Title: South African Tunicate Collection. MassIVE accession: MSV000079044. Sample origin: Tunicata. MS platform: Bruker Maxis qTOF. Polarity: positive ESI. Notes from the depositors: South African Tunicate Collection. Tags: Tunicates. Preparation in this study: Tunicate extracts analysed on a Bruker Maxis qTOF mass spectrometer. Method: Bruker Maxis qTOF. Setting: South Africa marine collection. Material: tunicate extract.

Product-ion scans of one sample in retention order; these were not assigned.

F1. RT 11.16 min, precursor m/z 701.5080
184.076; 12
256.135; 10
262.253; 14
263.257; 5
274.142; 8
275.151; 7
302.140; 7
320.147; 8
431.252; 9
459.318; 28
460.319; 8
488.301; 8
589.382; 17
590.385; 7
640.450; 6
680.548; 8
698.622; 7
701.505; 100

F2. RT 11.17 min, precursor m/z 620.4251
161.068; 15
173.131; 20
181.052; 56
209.082; 14
211.101; 14
237.114; 14
253.070; 100
271.076; 23
325.270; 15
346.310; 14
383.201; 17
395.159; 17
495.332; 19
504.336; 19
507.288; 33
617.448; 23
618.460; 28
620.427; 74

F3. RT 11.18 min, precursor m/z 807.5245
124.998; 7
184.074; 99
185.077; 9
219.100; 7
245.082; 7
247.097; 11
275.098; 10
293.102; 17
294.099; 7
311.111; 33
312.114; 11
747.499; 15
790.577; 9
791.577; 9
804.567; 11
805.508; 38
805.618; 8
807.523; 100

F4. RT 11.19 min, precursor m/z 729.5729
184.074; 51
250.250; 16
262.254; 100
263.258; 25
279.085; 28
280.264; 16
297.098; 16
488.393; 15
530.494; 23
548.506; 54
549.503; 20
561.339; 30
673.464; 29
710.556; 87
711.559; 42
726.621; 16
727.494; 15
727.621; 25

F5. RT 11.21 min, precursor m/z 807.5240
184.074; 100
247.097; 11
291.087; 10
293.099; 15
309.102; 15
311.112; 28
312.112; 11
392.171; 8
417.213; 8
633.383; 8
635.371; 7
747.499; 15
790.583; 11
791.568; 9
804.568; 14
805.504; 31
805.615; 7
807.520; 83

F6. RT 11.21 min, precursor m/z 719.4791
184.072; 20
236.235; 9
264.270; 10
265.068; 8
361.272; 12
372.209; 8
395.240; 8
533.268; 9
536.499; 10
537.512; 10
608.356; 9
658.463; 18
659.471; 10
698.546; 9
699.564; 9
716.514; 11
717.498; 15
719.476; 100

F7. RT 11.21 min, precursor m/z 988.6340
329.141; 6
357.136; 7
387.194; 6
393.159; 8
404.209; 7
414.192; 7
432.201; 12
435.158; 6
450.213; 7
451.209; 8
460.267; 6
926.628; 8
928.608; 10
929.612; 11
930.619; 7
985.622; 11
986.622; 31
988.631; 100

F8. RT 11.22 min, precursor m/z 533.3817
107.084; 6
143.021; 7
178.078; 7
249.120; 7
266.171; 5
273.793; 6
274.796; 6
275.806; 8
282.280; 6
304.824; 7
336.807; 6
421.253; 15
451.787; 6
471.801; 11
473.359; 9
514.469; 10
531.389; 11
533.383; 100

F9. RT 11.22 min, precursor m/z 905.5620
184.072; 9
257.125; 11
285.112; 9
303.126; 17
331.115; 16
349.130; 42
377.197; 10
388.176; 15
406.185; 9
423.201; 9
842.578; 11
843.585; 12
846.541; 10
901.614; 12
901.688; 10
902.596; 100
903.598; 64
905.559; 93

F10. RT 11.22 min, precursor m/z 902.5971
285.115; 11
303.126; 8
307.141; 8
349.126; 28
350.129; 7
367.141; 6
389.176; 8
423.200; 8
785.511; 7
786.551; 7
839.586; 12
840.573; 7
841.579; 7
842.561; 16
845.539; 14
899.595; 36
900.585; 40
902.595; 100

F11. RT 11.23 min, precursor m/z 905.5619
257.116; 10
303.122; 12
309.135; 14
331.115; 13
342.165; 13
349.128; 36
350.135; 9
388.174; 9
406.185; 20
842.571; 18
843.578; 16
845.536; 25
846.551; 15
847.569; 10
901.588; 13
902.592; 75
903.595; 69
905.557; 100

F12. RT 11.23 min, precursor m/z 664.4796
115.087; 10
216.144; 10
232.148; 10
262.145; 11
278.140; 16
311.289; 11
334.195; 16
380.206; 24
440.220; 23
492.329; 15
510.349; 12
552.355; 18
553.361; 13
661.469; 18
661.515; 9
661.575; 9
662.491; 11
664.479; 100
